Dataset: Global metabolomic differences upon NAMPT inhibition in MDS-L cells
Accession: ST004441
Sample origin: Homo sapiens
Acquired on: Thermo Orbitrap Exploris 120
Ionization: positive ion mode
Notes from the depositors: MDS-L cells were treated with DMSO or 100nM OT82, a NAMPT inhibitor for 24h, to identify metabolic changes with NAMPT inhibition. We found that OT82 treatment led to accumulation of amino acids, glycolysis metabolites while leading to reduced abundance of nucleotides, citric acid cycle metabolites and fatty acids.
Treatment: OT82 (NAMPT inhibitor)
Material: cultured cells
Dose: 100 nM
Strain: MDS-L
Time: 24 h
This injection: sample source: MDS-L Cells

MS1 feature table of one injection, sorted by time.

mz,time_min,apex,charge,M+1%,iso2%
285.996,0.66,2.6e5,-,-,-
98.920,0.66,2.1e5,-,-,-
698.584,0.66,1.7e5,-,-,-
654.623,0.66,1.4e5,-,-,-
266.011,0.66,1.1e5,-,-,-
634.590,0.66,5.0e5,-,-,-
680.503,0.66,4.9e5,-,-,-
722.487,0.66,4.8e5,-,-,-
692.549,0.66,4.6e5,-,-,-
214.836,0.66,4.6e5,-,-,-
532.650,0.66,4.3e5,-,-,-
628.599,0.66,4.2e5,-,-,-
590.609,0.66,4.1e5,-,-,-
726.481,0.66,4.1e5,-,-,-
416.733,0.66,4.0e5,-,-,-
470.697,0.66,4.0e5,-,-,-
378.729,0.66,3.9e5,-,-,-
786.437,0.66,3.8e5,-,-,-
748.511,0.66,3.8e5,-,-,-
800.414,0.66,3.8e5,-,-,-
682.500,0.66,3.8e5,-,-,-
588.612,0.66,3.7e5,-,-,-
706.526,0.66,3.6e5,-,-,-
648.568,0.66,3.5e5,-,-,-
142.901,0.66,3.4e5,-,-,-
510.621,0.66,3.4e5,-,-,-
750.507,0.66,3.3e5,-,-,-
646.571,0.66,3.3e5,-,-,-
602.576,0.66,3.3e5,-,-,-
704.529,0.66,3.3e5,-,-,-
598.661,0.66,3.2e5,-,-,-
502.632,0.66,3.1e5,-,-,-
684.497,0.66,3.1e5,-,-,-
528.656,0.66,3.1e5,-,-,-
636.588,0.66,3.1e5,-,-,-
738.461,0.66,3.1e5,-,-,-
796.420,0.66,3.1e5,-,-,-
378.777,0.66,3.0e5,-,-,-
650.565,0.66,3.0e5,-,-,-
678.505,0.66,2.9e5,-,-,-
358.774,0.66,2.9e5,-,-,-
670.520,0.66,2.8e5,-,-,-
694.546,0.66,2.7e5,-,-,-
720.490,0.66,2.7e5,-,-,-
592.606,0.66,2.7e5,-,-,-
740.458,0.66,2.6e5,-,-,-
612.561,0.66,2.6e5,-,-,-
866.426,0.66,2.5e5,-,-,-
554.602,0.66,2.4e5,-,-,-
846.440,0.66,2.4e5,-,-,-
568.579,0.66,2.2e5,-,-,-
476.688,0.66,2.2e5,-,-,-
864.431,0.66,2.2e5,-,-,-
452.662,0.66,2.2e5,-,-,-
320.771,0.66,2.2e5,-,-,-
496.644,0.66,2.1e5,-,-,-
802.411,0.66,2.1e5,-,-,-
742.456,0.66,2.1e5,-,-,-
764.485,0.66,2.0e5,-,-,-
898.360,0.66,1.9e5,-,-,-
708.523,0.66,1.9e5,-,-,-
848.437,0.66,1.8e5,-,-,-
534.647,0.66,1.8e5,-,-,-
924.385,0.66,1.7e5,-,-,-
868.423,0.66,1.6e5,-,-,-
766.482,0.66,1.6e5,-,-,-
320.818,0.66,1.6e5,-,-,-
262.859,0.66,1.6e5,-,-,-
786.484,0.66,1.5e5,-,-,-
392.754,0.66,1.5e5,-,-,-
300.816,0.66,1.4e5,-,-,-
644.573,0.66,1.3e5,-,-,-
860.416,0.66,1.3e5,-,-,-
884.397,0.66,1.2e5,-,-,-
662.531,0.67,5.0e5,-,-,-
284.841,0.67,4.9e5,-,-,-
318.821,0.67,4.5e5,-,-,-
436.735,0.67,4.3e5,-,-,-
240.860,0.67,3.8e5,-,-,-
576.679,0.67,3.7e5,-,-,-
191.040,0.67,3.5e5,-,-,-
844.443,0.67,3.3e5,-,-,-
778.449,0.67,3.2e5,-,-,-
842.446,0.67,2.8e5,-,-,-
626.538,0.67,2.7e5,-,-,-
656.620,0.67,2.7e5,-,-,-
658.617,0.67,2.3e5,-,-,-
596.664,0.67,2.2e5,-,-,-
746.513,0.67,2.2e5,-,-,-
578.629,0.67,1.9e5,-,-,-
716.576,0.67,1.9e5,-,-,-
586.615,0.67,1.9e5,-,-,-
728.478,0.67,1.9e5,-,-,-
686.558,0.67,1.9e5,-,-,-
143.988,0.67,1.8e5,-,-,-
520.670,0.67,1.6e5,-,-,-
858.420,0.67,1.6e5,-,-,-
452.710,0.67,1.4e5,-,-,-
177.025,0.67,1.3e5,-,-,-
762.487,0.67,1.3e5,-,-,-
618.550,0.67,1.1e5,-,-,-
882.399,0.67,1.0e5,-,-,-
732.551,0.67,8.4e4,-,-,-
480.747,0.67,4.9e5,-,-,-
271.965,0.67,4.4e5,-,-,-
150.113,0.67,3.5e5,-,-,-
87.081,0.67,2.9e5,-,-,-
169.058,0.67,2.7e5,-,-,-
90.055,0.67,2.5e5,-,-,-
714.579,0.67,2.4e5,-,-,-
120.066,0.67,2.3e5,-,-,-
333.965,0.67,2.2e5,-,-,-
600.658,0.67,1.9e5,-,-,-
169.986,0.67,1.9e5,-,-,-
311.983,0.68,2.1e5,-,-,-
578.676,0.68,2.1e5,-,-,-
574.682,0.68,2.1e5,-,-,-
323.011,0.68,1.9e5,-,-,-
614.635,0.68,1.1e5,-,-,-
156.077,0.68,1.1e5,-,-,-
176.055,0.69,4.6e5,-,-,-
148.043,0.69,3.8e5,-,-,-
635.142,0.69,3.6e5,-,-,-
123.055,0.69,3.3e5,-,-,-
516.724,0.69,3.3e5,-,-,-
122.097,0.69,3.2e5,-,-,-
72.081,0.69,2.9e5,-,-,-
158.154,0.69,2.9e5,-,-,-
234.024,0.69,2.9e5,-,-,-
200.907,0.69,2.9e5,-,-,-
316.212,0.69,2.2e5,-,-,-
205.097,0.69,2.2e5,-,-,-
129.053,0.69,2.1e5,-,-,-
166.934,0.69,1.9e5,-,-,-
296.025,0.69,1.6e5,-,-,-
326.014,0.69,1.4e5,-,-,-
534.695,0.69,1.3e5,-,-,-
188.071,0.69,1.3e5,-,-,-
134.045,0.69,1.1e5,-,-,-
422.788,0.69,4.0e5,-,-,-
482.744,0.69,3.9e5,-,-,-
518.721,0.69,3.9e5,-,-,-
540.703,0.69,3.1e5,-,-,-
244.896,0.69,3.0e5,-,-,-
242.100,0.69,2.9e5,-,-,-
498.783,0.69,2.8e5,-,-,-
268.894,0.69,2.8e5,-,-,-
349.183,0.69,2.7e5,-,-,-
378.824,0.69,2.6e5,-,-,-
275.110,0.69,2.3e5,-,-,-
496.739,0.69,2.3e5,-,-,-
159.031,0.69,2.2e5,-,-,-
424.785,0.69,2.2e5,-,-,-
494.742,0.69,2.0e5,-,-,-
418.777,0.69,1.9e5,-,-,-
232.917,0.69,1.8e5,-,-,-
484.741,0.69,1.6e5,-,-,-
440.777,0.69,1.5e5,-,-,-
158.964,0.69,1.4e5,-,-,-
498.718,0.69,1.4e5,-,-,-
142.026,0.69,1.2e5,-,-,-
496.721,0.69,1.2e5,-,-,-
264.911,0.69,1.2e5,-,-,-
662.659,0.69,1.1e5,-,-,-
556.677,0.69,1.0e5,-,-,-
144.952,0.69,9.8e4,-,-,-
158.165,0.69,9.7e4,-,-,-
380.804,0.69,9.3e4,-,-,-
358.821,0.70,4.8e5,-,-,-
502.825,0.70,4.8e5,-,-,-
438.780,0.70,4.1e5,-,-,-
300.863,0.70,3.9e5,-,-,-
436.783,0.70,3.8e5,-,-,-
520.765,0.70,3.7e5,-,-,-
220.118,0.70,3.5e5,-,-,-
203.008,0.70,3.5e5,-,-,-
364.829,0.70,3.2e5,-,-,-
124.938,0.70,3.2e5,-,-,-
538.706,0.70,2.7e5,-,-,-
398.840,0.70,2.6e5,-,-,-
484.788,0.70,2.6e5,-,-,-
416.780,0.70,2.4e5,-,-,-
580.721,0.70,2.4e5,-,-,-
306.871,0.70,2.3e5,-,-,-
520.718,0.70,1.9e5,-,-,-
360.884,0.70,1.9e5,-,-,-
542.700,0.70,1.7e5,-,-,-
480.843,0.70,1.6e5,-,-,-
640.724,0.70,1.6e5,-,-,-
602.703,0.70,1.5e5,-,-,-
474.739,0.70,1.5e5,-,-,-
600.706,0.70,1.5e5,-,-,-
116.995,0.70,1.5e5,-,-,-
622.784,0.70,1.5e5,-,-,-
366.826,0.70,1.4e5,-,-,-
380.821,0.70,1.4e5,-,-,-
662.706,0.70,1.3e5,-,-,-
718.620,0.70,1.2e5,-,-,-
636.683,0.70,1.2e5,-,-,-
498.736,0.70,1.1e5,-,-,-
338.837,0.70,1.1e5,-,-,-
305.001,0.70,9.8e4,-,-,-
196.878,0.70,9.5e4,-,-,-
532.698,0.70,8.8e4,-,-,-
347.996,0.70,8.2e4,-,-,-
336.840,0.70,2.6e5,-,-,-
524.807,0.70,2.6e5,-,-,-
542.747,0.70,2.3e5,-,-,-
522.762,0.70,2.3e5,-,-,-
578.724,0.70,2.0e5,-,-,-
462.759,0.70,2.0e5,-,-,-
182.902,0.70,2.0e5,-,-,-
582.765,0.70,2.0e5,-,-,-
544.744,0.70,1.9e5,-,-,-
420.822,0.70,1.7e5,-,-,-
658.665,0.70,1.7e5,-,-,-
464.803,0.70,1.7e5,-,-,-
560.784,0.70,1.6e5,-,-,-
360.819,0.70,1.6e5,-,-,-
638.680,0.70,1.5e5,-,-,-
664.704,0.70,1.2e5,-,-,-
600.802,0.70,1.0e5,-,-,-
724.706,0.70,1.0e5,-,-,-
174.128,0.70,1.0e5,-,-,-
720.665,0.70,9.1e4,-,-,-
83.061,0.70,8.2e4,-,-,-
255.232,0.70,6.1e4,-,-,-
140.011,0.71,2.5e5,-,-,-
100.989,0.71,1.9e5,-,-,-
283.019,0.71,1.8e5,-,-,-
124.039,0.71,1.3e5,-,-,-
644.766,0.71,8.9e4,-,-,-
441.189,0.71,8.7e4,-,-,-
76.039,0.71,8.4e4,-,-,-
642.722,0.71,8.3e4,-,-,-
438.762,0.71,8.2e4,-,-,-
580.673,0.71,7.9e4,-,-,-
722.662,0.71,7.9e4,-,-,-
202.856,0.71,6.6e4,-,-,-
582.718,0.71,6.5e4,-,-,-
486.785,0.71,6.0e4,-,-,-
780.620,0.71,5.8e4,-,-,-
175.090,0.71,1.0e5,-,-,-
390.757,0.71,6.5e4,-,-,-
522.713,0.71,6.2e4,-,-,-
692.597,0.71,5.8e4,-,-,-
464.753,0.71,5.7e4,-,-,-
638.632,0.71,5.2e4,-,-,-
476.736,0.71,1.4e5,-,-,-
636.635,0.71,9.7e4,-,-,-
186.912,0.71,8.0e4,-,-,-
448.715,0.71,7.1e4,-,-,-
526.705,0.71,6.7e4,-,-,-
306.823,0.71,5.7e4,-,-,-
672.594,0.71,5.7e4,-,-,-
778.577,0.71,5.4e4,-,-,-
360.788,0.71,4.3e4,-,-,-
740.603,0.71,4.1e4,-,-,-
718.573,0.72,8.2e4,-,-,-
590.656,0.72,6.7e4,-,-,-
594.698,0.72,6.3e4,-,-,-
118.050,0.72,6.2e4,-,-,-
158.081,0.72,5.3e4,-,-,-
650.612,0.72,4.2e4,-,-,-
405.239,0.72,1.1e5,-,-,-
620.547,0.72,6.9e4,-,-,-
520.670,0.72,6.4e4,-,-,-
730.553,0.72,6.2e4,-,-,-
602.655,0.72,5.7e4,-,-,-
810.511,0.72,5.1e4,-,-,-
259.154,0.72,5.0e4,-,-,-
674.591,0.72,4.6e4,-,-,-
694.546,0.73,7.5e4,-,-,-
558.640,0.73,7.3e4,-,-,-
344.797,0.73,6.9e4,-,-,-
438.732,0.73,6.8e4,-,-,-
906.444,0.73,6.2e4,-,-,-
694.594,0.73,5.9e4,-,-,-
904.447,0.73,5.4e4,-,-,-
752.552,0.73,5.0e4,-,-,-
696.591,0.73,3.5e4,-,-,-
650.564,0.73,7.4e4,-,-,-
708.524,0.73,7.0e4,-,-,-
704.529,0.73,6.7e4,-,-,-
276.789,0.73,4.2e4,-,-,-
564.585,0.74,1.1e5,-,-,-
378.729,0.74,9.8e4,-,-,-
726.481,0.74,6.4e4,-,-,-
746.514,0.74,5.9e4,-,-,-
502.633,0.74,4.9e4,-,-,-
786.484,0.74,4.7e4,-,-,-
550.656,0.74,4.4e4,-,-,-
750.555,0.74,4.4e4,-,-,-
404.686,0.74,4.1e4,-,-,-
288.769,0.74,4.0e4,-,-,-
606.570,0.74,2.5e5,-,-,-
666.525,0.74,1.5e5,-,-,-
668.523,0.74,9.0e4,-,-,-
748.510,0.74,8.2e4,-,-,-
624.541,0.74,8.1e4,-,-,-
334.748,0.74,6.8e4,-,-,-
602.576,0.74,6.1e4,-,-,-
133.061,0.74,5.0e4,-,-,-
216.833,0.74,4.3e4,-,-,-
550.608,0.75,2.5e5,-,-,-
552.606,0.75,1.2e5,-,-,-
782.442,0.75,1.1e5,-,-,-
444.674,0.75,1.1e5,-,-,-
544.617,0.75,1.1e5,-,-,-
662.531,0.75,9.9e4,-,-,-
750.507,0.75,9.3e4,-,-,-
622.544,0.75,9.1e4,-,-,-
636.588,0.75,7.8e4,-,-,-
780.445,0.75,7.7e4,-,-,-
846.440,0.75,7.0e4,-,-,-
680.503,0.75,6.9e4,-,-,-
784.440,0.75,6.7e4,-,-,-
724.484,0.75,6.3e4,-,-,-
612.561,0.75,6.1e4,-,-,-
866.425,0.75,6.0e4,-,-,-
452.662,0.75,5.1e4,-,-,-
786.437,0.75,4.3e4,-,-,-
778.449,0.75,3.4e4,-,-,-
562.588,0.75,1.1e5,-,-,-
646.570,0.75,9.6e4,-,-,-
706.526,0.75,9.2e4,-,-,-
566.582,0.75,8.8e4,-,-,-
842.446,0.75,7.9e4,-,-,-
682.499,0.75,6.4e4,-,-,-
864.429,0.75,6.1e4,-,-,-
568.580,0.75,5.5e4,-,-,-
510.621,0.75,4.7e4,-,-,-
840.449,0.75,4.6e4,-,-,-
784.488,0.75,4.3e4,-,-,-
464.642,0.75,2.8e4,-,-,-
344.215,0.75,8.8e4,-,-,-
752.505,0.75,7.0e4,-,-,-
722.487,0.75,5.4e4,-,-,-
712.582,0.75,5.3e4,-,-,-
764.485,0.75,4.0e4,-,-,-
167.079,0.75,2.8e4,-,-,-
908.441,0.75,2.8e4,-,-,-
626.538,0.76,5.0e4,-,-,-
156.077,0.76,3.6e4,-,-,-
431.996,0.76,3.0e4,-,-,-
101.079,0.76,4.0e4,-,-,-
347.996,0.76,2.7e4,-,-,-
129.055,0.77,5.5e4,-,-,-
178.993,0.77,5.4e4,-,-,-
311.983,0.77,4.4e4,-,-,-
152.071,0.77,3.5e4,-,-,-
271.965,0.77,5.4e4,-,-,-
101.060,0.77,3.3e4,-,-,-
722.662,0.77,3.2e4,-,-,-
84.045,0.78,1.8e5,-,-,-
88.076,0.78,9.1e4,-,-,-
290.803,0.78,4.8e4,-,-,-
305.949,0.78,4.2e4,-,-,-
168.065,0.78,3.8e4,-,-,-
79.011,0.78,3.0e4,-,-,-
79.030,0.78,4.6e4,-,-,-
642.721,0.78,4.3e4,-,-,-
702.725,0.78,3.9e4,-,-,-
79.012,0.78,3.6e4,-,-,-
493.996,0.78,2.8e4,-,-,-
260.870,0.78,2.8e4,-,-,-
524.807,0.79,1.0e5,-,-,-
644.766,0.79,5.6e4,-,-,-
177.025,0.79,5.0e4,-,-,-
724.707,0.79,3.9e4,-,-,-
348.070,0.79,3.4e4,-,-,-
502.825,0.79,2.8e5,-,-,-
622.784,0.79,1.7e5,-,-,-
323.011,0.79,7.4e4,-,-,-
518.799,0.79,5.2e4,-,-,-
764.725,0.79,4.2e4,-,-,-
273.037,0.79,3.8e4,-,-,-
593.158,0.79,2.7e4,-,-,-
240.925,0.80,5.0e5,-,-,-
480.843,0.80,2.5e5,-,-,-
600.802,0.80,1.9e5,-,-,-
204.123,0.80,1.8e5,-,-,-
360.884,0.80,1.8e5,-,-,-
173.021,0.80,6.3e4,-,-,-
742.743,0.80,6.2e4,-,-,-
129.054,0.80,5.5e4,-,-,-
126.022,0.80,5.3e4,-,-,-
616.776,0.80,3.9e4,-,-,-
162.076,0.80,3.2e4,-,-,-
243.026,0.80,2.6e4,-,-,-
352.055,0.80,2.4e5,1,9,-
458.861,0.80,1.3e5,-,-,-
578.820,0.80,7.5e4,-,-,-
338.902,0.80,7.2e4,-,-,-
144.982,0.80,7.0e4,-,-,-
113.071,0.80,5.8e4,-,-,-
698.779,0.80,5.1e4,-,-,-
720.761,0.80,5.0e4,-,-,-
613.160,0.80,4.9e4,-,-,-
72.081,0.80,4.4e4,-,-,-
